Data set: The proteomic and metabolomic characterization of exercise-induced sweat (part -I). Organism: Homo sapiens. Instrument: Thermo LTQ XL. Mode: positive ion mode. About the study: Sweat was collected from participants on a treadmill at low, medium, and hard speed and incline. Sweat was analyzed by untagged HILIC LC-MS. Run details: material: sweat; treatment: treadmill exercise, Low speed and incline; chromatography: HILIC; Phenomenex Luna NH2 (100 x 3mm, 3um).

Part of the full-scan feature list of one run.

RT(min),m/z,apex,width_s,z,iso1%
0.61,240.145,2.4e5,1,-,-
0.61,223.118,1.7e5,1,-,-
0.62,412.255,1.8e5,1,-,-
0.62,427.269,1.5e5,1,-,-
0.64,186.871,1.5e5,1,-,-
0.65,445.287,6.9e5,1,2,27
0.65,467.300,4.2e5,1,-,-
0.65,233.078,1.8e5,1,-,-
0.65,365.155,1.4e5,1,-,-
0.65,300.202,6.1e6,1,1,15
0.65,239.149,5.4e6,1,1,10
0.65,256.175,5.3e6,1,1,9
0.65,388.254,5.2e6,1,1,17
0.65,344.227,4.9e6,1,1,18
0.65,432.280,4.2e6,1,1,19
0.65,476.305,3.2e6,1,1,25
0.65,261.131,2.3e6,1,1,11
0.65,520.332,2.1e6,1,1,31
0.65,283.175,1.9e6,1,1,13
0.65,305.157,8.2e5,1,-,-
0.65,423.274,6.0e5,1,-,-
0.65,489.314,4.1e5,1,-,-
0.65,277.105,3.7e5,1,-,-
0.65,437.235,3.1e5,1,-,-
0.65,409.181,3.1e5,1,-,-
0.65,393.209,2.8e5,1,-,-
0.65,511.328,2.3e5,1,-,-
0.65,321.130,2.2e5,1,-,-
0.66,195.123,6.5e6,2,1,9
0.66,217.104,2.9e6,2,1,12
0.66,212.149,2.7e6,3,1,9
0.66,327.201,4.9e5,1,-,-
0.66,144.982,3.9e5,1,-,-
0.66,186.880,1.9e5,3,-,-
0.66,146.980,1.4e5,1,-,-
0.66,284.207,9.7e5,3,1,16
0.66,349.183,2.7e5,1,-,-
0.66,130.159,1.5e6,1,-,-
0.66,240.180,1.0e6,4,-,-
0.67,328.232,3.1e5,4,-,-
